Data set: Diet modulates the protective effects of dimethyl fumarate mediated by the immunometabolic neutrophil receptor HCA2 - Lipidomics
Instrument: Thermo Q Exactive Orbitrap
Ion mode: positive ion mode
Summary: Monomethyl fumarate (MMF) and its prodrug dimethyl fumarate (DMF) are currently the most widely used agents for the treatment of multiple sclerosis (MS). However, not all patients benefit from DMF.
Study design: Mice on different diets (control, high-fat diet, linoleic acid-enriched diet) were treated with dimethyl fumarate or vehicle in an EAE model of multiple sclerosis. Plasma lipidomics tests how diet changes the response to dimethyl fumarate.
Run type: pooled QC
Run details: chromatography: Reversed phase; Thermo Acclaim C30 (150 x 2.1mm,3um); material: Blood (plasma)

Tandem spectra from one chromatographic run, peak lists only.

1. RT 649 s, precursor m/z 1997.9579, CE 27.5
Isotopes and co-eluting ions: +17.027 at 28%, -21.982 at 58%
649.5193 999
146.9822 379
832.5877 340
773.5122 337
599.5014 329
650.5205 273
782.5696 248
723.4985 212
184.0736 205
198.0894 146

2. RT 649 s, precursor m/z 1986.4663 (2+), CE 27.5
832.5885 999
782.5692 984
649.5183 959
773.5139 687
599.5030 573
723.4989 506
650.5272 437
808.5885 422
833.5845 344
810.5984 247

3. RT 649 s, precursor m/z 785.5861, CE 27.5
184.0740 999
185.0777 113
91.9496 56
86.0967 38

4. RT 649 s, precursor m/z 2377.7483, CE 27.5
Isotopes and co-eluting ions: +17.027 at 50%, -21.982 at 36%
184.0743 999
649.5208 637
782.5781 523
599.5040 458
723.4957 384
773.5209 369
832.5856 276
1436.9619 264
2357.5286 254
1480.1860 245

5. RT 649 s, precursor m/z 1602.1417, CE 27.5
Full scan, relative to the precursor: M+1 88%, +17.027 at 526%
184.0739 999
810.6115 58
124.9999 40
1404.2905 37
1476.7891 35

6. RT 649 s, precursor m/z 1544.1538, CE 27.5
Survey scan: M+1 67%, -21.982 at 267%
184.0739 999
198.0890 42
557.6792 36
748.0646 32
326.9194 32

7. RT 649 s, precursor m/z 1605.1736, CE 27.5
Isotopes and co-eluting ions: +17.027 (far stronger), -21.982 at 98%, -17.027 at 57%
184.0739 999
649.5142 139
185.0771 77
832.5932 57
773.5121 51
146.9815 44
198.0900 43
124.9999 35
1012.3229 31

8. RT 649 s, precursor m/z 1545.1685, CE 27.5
184.0739 999
185.0765 56
124.9995 34

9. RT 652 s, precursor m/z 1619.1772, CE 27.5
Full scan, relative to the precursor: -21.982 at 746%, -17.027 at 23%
184.0740 999
649.5197 299
146.9823 215
650.5213 214
773.5100 110
625.5201 104
832.5785 78
774.5129 76
808.5816 53
749.5154 51

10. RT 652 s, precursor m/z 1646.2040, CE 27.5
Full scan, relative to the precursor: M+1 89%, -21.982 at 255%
184.0740 999
650.5219 58
651.5285 56
649.5201 49
198.0894 34
125.0000 33
146.9820 31

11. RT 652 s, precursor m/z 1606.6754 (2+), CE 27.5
649.5198 999
832.5862 666
773.5112 542
810.5983 306
650.5217 260
782.5682 239
833.5883 205
599.5047 196
774.5190 149
749.5097 104

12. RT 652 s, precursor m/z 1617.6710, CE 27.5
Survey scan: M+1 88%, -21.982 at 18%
649.5191 999
773.5148 366
146.9823 335
832.5849 330
650.5229 216
599.5026 173
184.0737 138
782.5722 103
627.5375 92
833.5876 86

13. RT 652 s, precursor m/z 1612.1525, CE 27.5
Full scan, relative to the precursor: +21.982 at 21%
184.0740 999

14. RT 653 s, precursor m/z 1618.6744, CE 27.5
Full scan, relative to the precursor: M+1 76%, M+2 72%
649.5190 999
146.9822 590
773.5112 437
650.5229 383
625.5190 356
832.5840 246
184.0739 230
808.5853 158
749.5135 156
599.5051 137

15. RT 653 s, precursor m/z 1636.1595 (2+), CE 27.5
649.5138 999
650.5217 712
832.5874 707
773.5112 608
833.5963 582
774.5140 467
1592.2435 384
834.5819 357
2410.1897 322
2541.2432 308

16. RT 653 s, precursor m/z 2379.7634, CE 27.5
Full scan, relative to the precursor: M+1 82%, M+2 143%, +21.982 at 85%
184.0738 999
649.5226 297
650.5190 186
775.2104 155
599.5038 145
795.6639 135
198.0897 131
554.0814 120
527.5328 116
423.7447 110

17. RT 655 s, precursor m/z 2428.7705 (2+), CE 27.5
832.5859 999
649.5189 890
773.5126 654
833.5900 409
650.5215 359
774.5145 243
782.5686 177
723.4949 108
599.5037 102
1642.1998 85

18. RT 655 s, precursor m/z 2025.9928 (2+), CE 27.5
810.6030 999
649.5200 626
832.5859 598
773.5120 400
833.5901 389
650.5234 377
811.6031 334
774.5166 266
1620.2072 202
1621.1898 144

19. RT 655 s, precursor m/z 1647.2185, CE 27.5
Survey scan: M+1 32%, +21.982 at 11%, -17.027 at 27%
184.0740 999
185.0784 49
526.3359 34
649.5226 34
124.9999 31

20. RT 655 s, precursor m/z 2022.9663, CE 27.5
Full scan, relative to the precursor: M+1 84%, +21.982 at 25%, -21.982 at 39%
649.5190 999
773.5120 414
832.5855 380
650.5226 267
146.9822 227
599.5040 157
833.5885 152
774.5175 126
782.5703 90
198.0894 90

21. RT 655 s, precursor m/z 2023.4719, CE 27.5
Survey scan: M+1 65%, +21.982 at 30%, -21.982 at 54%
649.5190 999
773.5123 428
650.5232 410
832.5856 349
146.9823 241
833.5896 163
774.5140 159
599.5035 158
782.5695 104
198.0897 88

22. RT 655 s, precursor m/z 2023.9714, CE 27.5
649.5190 999
650.5223 460
832.5861 383
773.5120 379
146.9822 301
774.5162 204
833.5883 183
184.0741 176
599.5038 158
651.5247 104

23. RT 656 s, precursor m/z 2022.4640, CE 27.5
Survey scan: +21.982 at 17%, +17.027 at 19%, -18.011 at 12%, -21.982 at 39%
649.5195 999
832.5850 436
773.5129 409
146.9823 257
650.5230 210
599.5049 138
723.5001 98
782.5737 90
833.5947 86
774.5222 83

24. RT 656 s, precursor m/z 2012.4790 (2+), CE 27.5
832.5851 999
649.5206 906
773.5112 684
833.5919 522
650.5244 415
810.6017 388
774.5107 356
782.5753 213
599.5039 181
723.4910 168

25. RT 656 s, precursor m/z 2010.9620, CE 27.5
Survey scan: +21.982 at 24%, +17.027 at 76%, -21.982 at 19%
649.5188 999
184.0740 620
832.5887 454
773.5105 397
146.9825 329
650.5196 255
599.5038 187
723.4943 166
774.5220 147
625.5210 128

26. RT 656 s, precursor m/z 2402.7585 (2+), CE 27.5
649.5191 999
832.5849 928
773.5093 645
782.5681 407
599.5051 226
833.5947 213
650.5223 199
723.5020 187
4214.0513 119
4017.5786 110

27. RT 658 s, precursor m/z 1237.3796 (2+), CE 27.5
649.5191 999
773.5117 469
832.5856 450
650.5214 246
833.5894 139
774.5155 134
627.5364 81
341.3060 44
489.2402 36

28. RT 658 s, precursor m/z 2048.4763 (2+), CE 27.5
649.5190 999
832.5856 840
773.5120 578
833.5883 365
650.5226 357
774.5149 236
627.5364 72
651.5252 62
834.5923 57
341.3059 38

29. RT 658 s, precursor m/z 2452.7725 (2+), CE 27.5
832.5856 999
649.5190 925
773.5117 723
833.5914 227
650.5214 183
774.5148 162
627.5412 89
1642.1897 84
824.6190 47
834.5860 42

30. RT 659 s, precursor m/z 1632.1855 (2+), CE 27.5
649.5190 999
832.5848 631
650.5223 540
773.5119 533
833.5868 365
774.5153 303
810.6032 241
811.6094 159
526.3319 124
834.5891 114

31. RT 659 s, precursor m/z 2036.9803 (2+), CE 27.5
649.5190 999
832.5847 892
773.5114 674
833.5891 509
650.5221 498
774.5137 291
810.6041 160
808.5864 160
625.5196 119
834.5925 104

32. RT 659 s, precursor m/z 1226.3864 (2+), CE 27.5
649.5189 999
650.5222 471
832.5845 419
773.5134 401
184.0739 344
625.5179 320
774.5096 252
833.5977 215
808.5817 179
626.5195 148

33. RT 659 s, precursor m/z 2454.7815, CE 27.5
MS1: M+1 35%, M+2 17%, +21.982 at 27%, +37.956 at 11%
649.5193 999
650.5219 578
832.5850 437
773.5123 397
774.5136 270
833.5896 250
651.5261 161
198.0897 122
184.0736 96
627.5359 79

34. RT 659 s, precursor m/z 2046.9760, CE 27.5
649.5180 999
773.5129 484
832.5876 420
146.9824 237
650.5223 202
774.5172 150
184.0739 101
833.5931 94
627.5405 87
198.0895 87

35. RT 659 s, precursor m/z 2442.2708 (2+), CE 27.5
832.5862 999
649.5195 809
773.5127 493
650.5215 411
833.5900 399
774.5167 254
651.5277 134
775.5211 125
808.5829 124
834.5933 122

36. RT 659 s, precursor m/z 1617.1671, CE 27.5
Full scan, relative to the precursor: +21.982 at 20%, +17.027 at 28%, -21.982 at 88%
649.5187 999
146.9823 374
773.5120 322
832.5854 243
184.0735 195
599.5018 158
650.5204 155
627.5352 118
694.9206 93
341.3084 80

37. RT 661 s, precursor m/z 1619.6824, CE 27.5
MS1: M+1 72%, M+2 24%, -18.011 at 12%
184.0739 999
649.5184 336
146.9823 269
650.5224 260
625.5196 200
626.5228 131
773.5115 106
832.5859 99
774.5134 85
749.5082 84

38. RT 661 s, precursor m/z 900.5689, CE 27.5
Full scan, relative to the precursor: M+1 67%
649.5186 999
146.9823 456
773.5129 297
86.0967 285
832.5869 156
627.5337 91
341.3060 87
91.9490 80

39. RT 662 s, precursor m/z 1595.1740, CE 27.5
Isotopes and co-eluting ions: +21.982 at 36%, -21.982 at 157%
184.0739 999
625.5196 406
146.9823 346
626.5231 206
749.5046 161
808.5856 150
750.5214 118
603.5421 114
809.5959 99
650.5283 94

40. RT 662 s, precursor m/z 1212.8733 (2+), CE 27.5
649.5189 999
773.5060 495
832.5878 424
782.5698 278
650.5262 268
599.4989 258
833.5906 176
723.4987 140
808.5847 129
625.5201 124

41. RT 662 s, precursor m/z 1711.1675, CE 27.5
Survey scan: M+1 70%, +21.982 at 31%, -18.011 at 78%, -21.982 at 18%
649.5184 999
832.5873 286
650.5236 252
146.9816 249
773.5161 248
833.5850 190
627.5353 108
774.5124 105
1373.0115 99
821.9473 93

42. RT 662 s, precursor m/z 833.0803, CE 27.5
649.5190 999
146.9822 864
86.0967 465
91.9540 218
650.5231 162
773.5056 111
341.3062 109
91.9477 94
627.5295 56
471.9113 39

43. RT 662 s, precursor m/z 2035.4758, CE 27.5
649.5198 999
832.5851 391
625.5192 363
146.9825 298
773.5118 278
808.5942 227
749.5207 194
650.5240 170
626.5262 128
184.0736 113

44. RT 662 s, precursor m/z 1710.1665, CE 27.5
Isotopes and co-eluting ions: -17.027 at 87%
649.5181 999
773.5103 560
832.5804 446
146.9819 372
184.0736 367
625.5204 312
650.5082 295
1362.2576 270
461.4138 201
773.6462 200

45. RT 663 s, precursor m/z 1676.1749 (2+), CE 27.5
786.6062 999
787.6098 647
832.5912 297
808.5845 296
649.5129 276
773.5020 274
625.5236 263
626.5197 231
749.5140 222
2035.6091 209

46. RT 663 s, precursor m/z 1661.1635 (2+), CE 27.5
832.5875 999
808.5904 853
649.5198 737
749.5142 587
773.5121 565
809.5958 528
625.5144 373
774.5103 360
650.5219 351
347.4373 200

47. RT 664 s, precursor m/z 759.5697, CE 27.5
184.0740 999
185.0775 102
91.9488 36
86.0966 35

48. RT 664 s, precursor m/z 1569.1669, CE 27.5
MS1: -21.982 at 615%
184.0739 999
625.5196 291
146.9816 276
599.5043 231
626.5226 145
600.5059 138
749.5017 122
957.8940 96
579.5032 96
484.7569 89

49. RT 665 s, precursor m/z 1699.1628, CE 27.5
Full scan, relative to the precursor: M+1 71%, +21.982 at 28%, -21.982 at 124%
184.0739 999
626.5272 191
146.9821 180
625.5232 156
749.5168 141
808.5882 80
809.5918 67
574.3041 50
664.6936 50
442.7300 43

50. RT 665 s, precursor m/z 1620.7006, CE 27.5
184.0739 999
146.9823 127
625.5200 77
651.5305 68
650.5225 60
649.5236 58
810.5969 55
626.5206 47
749.5086 37
775.5272 36

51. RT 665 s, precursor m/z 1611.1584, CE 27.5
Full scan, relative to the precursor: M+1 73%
184.0741 999
507.6017 307
502.3296 284
764.2792 244
751.4930 205
736.0089 200
311.8007 185
198.0901 183
406.0206 180
146.9821 174

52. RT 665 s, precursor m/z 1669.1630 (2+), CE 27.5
2669.0918 999
2998.4304 849
907.4385 802
1236.3372 700
807.7445 699
301.8480 474
260.8298 463

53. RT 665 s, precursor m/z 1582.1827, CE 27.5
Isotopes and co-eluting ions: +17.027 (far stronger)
184.0739 999
625.5127 220
146.9818 168
749.5188 111
808.5858 102
626.5280 100
1441.4508 62
1279.6063 57
198.0888 52
810.6459 49

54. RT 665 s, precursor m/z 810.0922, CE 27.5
184.0740 999
146.9822 61
86.0967 56

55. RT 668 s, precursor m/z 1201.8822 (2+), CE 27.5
625.5180 999
808.5851 811
749.5119 650
626.5214 279
809.5888 271
603.5362 264
750.5135 212
604.5383 80
465.2399 46
749.3765 33

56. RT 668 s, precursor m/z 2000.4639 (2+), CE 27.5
808.5850 999
625.5177 761
749.5109 563
809.5887 343
626.5207 284
649.5187 225
750.5119 204
832.5856 203
603.5395 172
773.5100 144

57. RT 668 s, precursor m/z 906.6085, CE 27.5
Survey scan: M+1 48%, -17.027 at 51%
91.9543 999
91.9483 898
84.0112 413
371.2798 406
194.1959 393
92.0353 388

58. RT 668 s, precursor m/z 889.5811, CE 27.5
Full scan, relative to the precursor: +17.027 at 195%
91.9504 999
341.3057 164
184.0736 101
303.8214 92
133.8494 92
108.9455 89
122.1561 82
165.0076 79

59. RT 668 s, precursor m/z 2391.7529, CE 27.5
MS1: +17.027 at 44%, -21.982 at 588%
184.0737 999
808.5884 851
625.5188 716
749.5157 557
626.5236 403
198.0892 381
649.5237 291
506.3626 283
603.5351 269
809.5898 236

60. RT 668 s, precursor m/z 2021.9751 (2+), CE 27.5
808.5870 999
749.5126 806
625.5216 710
809.5878 236
750.5135 195
603.5385 186
626.5194 169
1055.7338 112
416.3781 96
751.1490 90

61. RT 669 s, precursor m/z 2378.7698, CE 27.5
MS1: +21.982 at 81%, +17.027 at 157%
184.0740 999
506.3608 315
625.5179 298
502.3292 292
198.0896 282
808.5894 266
603.5380 213
1198.8688 194
749.5133 170
1199.3832 169

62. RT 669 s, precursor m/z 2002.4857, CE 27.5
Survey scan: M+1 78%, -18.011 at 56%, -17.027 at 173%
184.0739 999
625.5174 941
626.5206 576
808.5827 560
750.5131 456
146.9825 455
749.5129 452
809.5822 390
627.5285 274
603.5393 247

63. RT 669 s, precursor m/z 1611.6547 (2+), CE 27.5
1611.6428 999
3097.6365 964
3158.6340 946
765.4874 865
824.5726 789
530.3104 769
462.7787 711
537.2156 689
350.4972 675
301.0895 666

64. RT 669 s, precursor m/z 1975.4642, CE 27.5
184.0741 999
625.5175 554
808.5845 327
749.5100 322
146.9824 252
626.5209 150
198.0896 126
786.6017 106
603.5362 105
809.5912 98

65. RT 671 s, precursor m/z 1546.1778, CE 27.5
184.0740 999
760.5979 30

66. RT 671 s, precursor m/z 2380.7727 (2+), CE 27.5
808.5853 999
625.5190 555
749.5121 548
809.5889 220
603.5375 123
626.5220 122
750.5152 108
1594.1859 104
1595.1824 51
800.6176 39

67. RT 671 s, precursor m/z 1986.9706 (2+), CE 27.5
808.5853 999
625.5187 700
749.5118 584
809.5884 308
626.5219 180
750.5157 163
603.5366 140
1594.1840 65
1595.1831 44
604.5392 40

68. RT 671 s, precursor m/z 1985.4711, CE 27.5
502.3298 999
506.3608 647
184.0739 619
198.0900 481
824.5571 362
1198.8801 283
806.0813 280
603.5400 267
1199.3806 237
805.5750 221

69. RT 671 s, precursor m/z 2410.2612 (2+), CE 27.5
808.5883 999
625.5219 754
749.5197 662
809.5895 594
786.6044 555
4707.7397 469
4154.3760 462
4256.4199 438
1478.7705 417
626.5179 372

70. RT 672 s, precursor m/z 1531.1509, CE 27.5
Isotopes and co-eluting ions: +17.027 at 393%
184.0739 999
1120.1548 58
719.7952 52
1529.4156 51
1079.7747 46
474.9636 44
109.5159 41

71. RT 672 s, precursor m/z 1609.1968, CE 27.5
184.0740 999
146.9821 548
750.5167 422
626.5225 390
625.5228 386
746.4879 297
603.5278 287
493.9116 243
553.7819 241
387.7479 238

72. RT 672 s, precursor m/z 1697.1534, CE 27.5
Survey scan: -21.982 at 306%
146.9823 999
625.5184 889
678.3815 719
286.1376 635
294.1427 532
166.0974 476
190.5482 444

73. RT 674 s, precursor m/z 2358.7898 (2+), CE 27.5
786.6030 999
1572.2026 271
787.6023 199
1573.1997 140
800.6198 63
808.5811 49
625.5166 34
749.5173 32
809.5901 31

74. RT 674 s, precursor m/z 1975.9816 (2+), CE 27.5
808.5848 999
625.5183 593
749.5116 554
786.6030 388
809.5886 330
750.5160 165
626.5228 144
787.6075 131
603.5355 129
1594.1836 91

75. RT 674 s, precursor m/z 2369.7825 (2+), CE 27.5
808.5850 999
625.5187 418
749.5116 393
786.6021 311
809.5876 278
626.5225 136
1594.1791 121
750.5140 119
787.6075 94
1572.1969 79

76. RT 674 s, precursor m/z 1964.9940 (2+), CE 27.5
786.6031 999
787.6069 301
1572.1987 225
1573.1934 174
800.6197 46
788.6133 32

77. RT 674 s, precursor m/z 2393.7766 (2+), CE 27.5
808.5851 999
625.5187 587
749.5120 537
809.5885 451
626.5222 222
750.5140 215
649.5170 135
832.5847 135
603.5388 130
810.5893 89

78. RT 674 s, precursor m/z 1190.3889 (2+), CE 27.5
184.0739 999
625.5175 349
808.5831 253
749.5113 214
786.6063 95
626.5212 92
809.5889 90
603.5401 79
750.5211 64
502.3305 55

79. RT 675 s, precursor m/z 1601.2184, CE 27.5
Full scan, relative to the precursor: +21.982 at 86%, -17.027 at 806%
184.0739 999
185.0779 139
502.3335 90
198.0892 79
186.0779 46
124.9996 46
503.3372 36
625.5241 35
603.5348 33
897.3401 31

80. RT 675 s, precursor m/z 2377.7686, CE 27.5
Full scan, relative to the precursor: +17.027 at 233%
184.0741 999
625.5235 310
808.5936 250
502.3354 239
198.0897 230
749.5107 200
809.5972 192
750.5103 185
506.3654 163
626.5186 152

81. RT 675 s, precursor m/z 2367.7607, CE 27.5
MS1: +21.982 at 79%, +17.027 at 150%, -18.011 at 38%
184.0738 999
625.5178 681
808.5881 506
749.5112 428
626.5248 214
603.5353 170
786.6108 134
198.0892 134
809.5862 130
185.0780 81

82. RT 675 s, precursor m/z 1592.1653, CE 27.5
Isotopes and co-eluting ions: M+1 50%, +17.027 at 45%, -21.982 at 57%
184.0743 999
502.3346 681
506.3648 408
625.5128 300
603.5494 245
664.5508 243
432.4223 229
219.9054 217
289.4804 195
198.0884 175

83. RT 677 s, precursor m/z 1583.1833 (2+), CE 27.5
808.5846 999
625.5186 793
749.5112 697
786.6038 460
809.5878 240
603.5350 209
502.3322 169
750.5120 163
626.5225 161
787.6093 87

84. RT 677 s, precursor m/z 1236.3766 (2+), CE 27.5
625.5181 999
808.5844 929
749.5111 861
809.5848 631
626.5223 515
750.5133 443
603.5355 302
604.5430 180
810.5928 159
198.0896 80

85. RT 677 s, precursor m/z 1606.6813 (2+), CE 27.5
808.5844 999
625.5191 894
749.5099 761
649.5219 340
832.5822 304
603.5372 199
809.5919 197
773.5156 187
750.5134 161
626.5231 121

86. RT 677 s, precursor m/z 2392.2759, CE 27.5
625.5198 999
808.5876 700
749.5083 697
184.0735 366
809.5870 231
626.5208 227
649.5208 189
603.5384 182
198.0894 133
832.5894 127

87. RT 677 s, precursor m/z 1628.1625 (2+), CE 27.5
808.5845 999
625.5195 702
749.5117 607
809.5908 421
626.5225 279
750.5169 213
603.5354 153
604.5422 82
1595.1764 54
2943.8667 54

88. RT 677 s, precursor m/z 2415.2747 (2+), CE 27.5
808.5847 999
625.5185 549
749.5112 536
809.5868 406
750.5130 201
626.5234 197
1595.1710 109
1594.1697 93
603.5387 88
604.5375 62

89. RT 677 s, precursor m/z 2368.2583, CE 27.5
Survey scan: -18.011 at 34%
625.5185 999
184.0737 978
808.5852 924
749.5121 530
809.5840 408
603.5372 316
626.5270 310
198.0891 180
750.5164 143
723.4951 132

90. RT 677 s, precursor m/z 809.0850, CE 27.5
146.9822 999
625.5182 462
86.0967 326
603.5364 184
749.5111 94
184.0738 44
95.0858 42
81.0701 40
465.2390 40

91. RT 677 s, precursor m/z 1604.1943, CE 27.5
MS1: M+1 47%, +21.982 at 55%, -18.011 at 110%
184.0739 999
146.9815 130
625.5176 102
749.5146 86
1083.5690 86
604.8437 65
177.0366 57
216.8016 54
198.7831 44
156.9274 43

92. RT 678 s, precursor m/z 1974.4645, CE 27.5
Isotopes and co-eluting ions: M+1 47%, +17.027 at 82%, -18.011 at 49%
625.5172 999
808.5833 656
184.0737 579
749.5125 515
146.9819 458
809.5980 259
599.5010 207
603.5358 200
626.5267 192
750.5164 175

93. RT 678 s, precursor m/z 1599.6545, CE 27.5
184.0739 999
185.0775 83
502.3314 39
625.5224 31
198.0897 30

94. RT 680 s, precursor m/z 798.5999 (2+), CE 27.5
184.0740 999

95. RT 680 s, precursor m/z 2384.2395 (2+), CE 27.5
808.5851 999
625.5183 643
809.5876 627
749.5120 617
626.5224 345
750.5162 294
810.5930 212
603.5386 142
627.5268 96
751.5181 89

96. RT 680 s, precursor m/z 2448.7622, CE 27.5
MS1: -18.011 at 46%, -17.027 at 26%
625.5189 999
808.5891 890
749.5089 643
626.5231 281
603.5366 261
809.5883 205
750.5191 182
442.1769 147
588.5301 129
184.0740 125

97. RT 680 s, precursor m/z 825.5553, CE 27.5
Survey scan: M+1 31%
184.0739 999
162.9559 255
91.9524 194
86.0969 141
185.0771 94
766.4845 47

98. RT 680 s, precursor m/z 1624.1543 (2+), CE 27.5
808.5869 999
625.5178 828
749.5158 572
809.5831 346
626.5257 254
750.5160 200
603.5401 197
786.6055 108
770.1526 89
767.5193 89

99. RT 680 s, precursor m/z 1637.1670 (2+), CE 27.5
808.5844 999
625.5192 968
749.5091 792
809.5934 458
626.5231 325
603.5392 280
750.5184 272
2654.9001 125
777.9090 117
903.4166 114

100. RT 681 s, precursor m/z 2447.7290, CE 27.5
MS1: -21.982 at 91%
625.5222 999
808.5839 761
749.5148 662
603.5394 452
809.5969 447
626.5205 285
762.9666 246
581.8470 242
994.9242 236
550.6459 213

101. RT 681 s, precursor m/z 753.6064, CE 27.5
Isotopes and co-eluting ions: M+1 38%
184.0739 999
91.9532 130
86.0966 35

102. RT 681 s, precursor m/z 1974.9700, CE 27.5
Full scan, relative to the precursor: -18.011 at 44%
625.5204 999
808.5871 588
146.9819 503
749.5143 412
184.0735 360
809.5977 360
626.5253 332
507.8620 239
603.5384 214
507.7947 154

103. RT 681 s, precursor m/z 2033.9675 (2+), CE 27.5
808.5854 999
625.5179 545
749.5113 531
809.5889 475
626.5235 263
750.5142 213
603.5355 119
649.5251 118
832.5889 117
3332.3306 113

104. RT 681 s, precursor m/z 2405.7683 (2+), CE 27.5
808.5847 999
749.5100 496
625.5201 429
809.5885 413
750.5187 309
626.5195 205
1595.1873 146
2608.3264 120
1791.0607 117
832.5797 108

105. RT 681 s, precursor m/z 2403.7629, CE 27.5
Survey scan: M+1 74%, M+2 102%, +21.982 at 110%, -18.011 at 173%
625.5217 999
808.5891 627
749.5108 522
184.0738 373
809.5901 366
626.5193 296
750.5084 264
1599.8407 239
603.5430 238
1386.3806 210

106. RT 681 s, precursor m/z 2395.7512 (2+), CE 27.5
808.5850 999
625.5179 701
809.5916 582
749.5150 568
626.5226 347
750.5140 260
810.5927 181
603.5314 176
832.5897 153
2277.1550 117

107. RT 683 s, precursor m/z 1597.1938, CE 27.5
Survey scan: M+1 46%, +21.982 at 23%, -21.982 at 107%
184.0740 999
625.5189 286
146.9823 283
626.5230 247
749.5117 139
627.5247 136
750.5150 130
808.5856 103
809.5913 100
810.5942 85

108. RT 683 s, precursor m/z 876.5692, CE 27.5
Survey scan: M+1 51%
146.9823 999
625.5187 905
749.5117 389
86.0967 368
808.5855 304
603.5367 263
91.9523 79
465.2408 49
95.0858 34

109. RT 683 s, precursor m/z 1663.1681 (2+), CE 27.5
808.5845 999
625.5184 707
749.5119 629
809.5889 537
626.5211 303
750.5146 288
603.5378 146
1595.1832 90
604.5422 70
808.7369 51

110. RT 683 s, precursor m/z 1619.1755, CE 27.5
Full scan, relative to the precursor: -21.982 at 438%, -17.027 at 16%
625.5192 999
146.9823 917
649.5167 700
626.5222 583
650.5260 475
808.5819 441
749.5123 435
809.5983 361
750.5222 333
773.5233 286

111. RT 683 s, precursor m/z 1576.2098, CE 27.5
184.0739 999
625.5174 330
185.0778 180
749.5126 172
146.9822 171
808.5895 156
603.5383 96
186.0786 84
124.9999 34

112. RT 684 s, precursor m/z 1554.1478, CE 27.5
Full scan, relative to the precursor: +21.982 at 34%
184.0739 999
786.5977 44

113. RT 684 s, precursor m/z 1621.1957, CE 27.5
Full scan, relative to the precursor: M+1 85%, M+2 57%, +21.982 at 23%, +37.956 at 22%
184.0739 999
146.9822 641
625.5180 511
626.5248 361
651.5359 359
750.5163 265
652.5431 258
749.5173 208
834.6075 182
603.5377 157

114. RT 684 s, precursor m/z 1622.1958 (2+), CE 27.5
625.5254 999
808.5931 717
810.5999 620
652.5370 604
809.5926 603
626.5244 547
749.5098 524
786.6072 494
750.5245 463
3121.1746 393

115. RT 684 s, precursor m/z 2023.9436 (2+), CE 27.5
808.5855 999
625.5189 624
749.5139 583
809.5880 464
750.5159 320
626.5217 312
810.5926 176
603.5397 153
751.5186 75
465.2391 71

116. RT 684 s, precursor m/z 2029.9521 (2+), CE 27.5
808.5888 999
625.5163 796
749.5145 645
809.5921 445
626.5273 232
603.5350 190
2888.3181 160
2490.5640 147
2359.8943 140
1071.9790 135

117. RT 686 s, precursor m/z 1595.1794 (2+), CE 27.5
808.5853 999
625.5187 986
749.5119 710
809.5879 704
626.5221 534
750.5149 461
603.5357 203
604.5396 120
1595.2026 44

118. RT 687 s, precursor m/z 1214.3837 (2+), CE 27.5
625.5178 999
808.5848 837
749.5088 692
649.5126 547
809.5909 504
626.5204 414
650.5248 363
750.5166 310
832.5935 260
773.5187 245
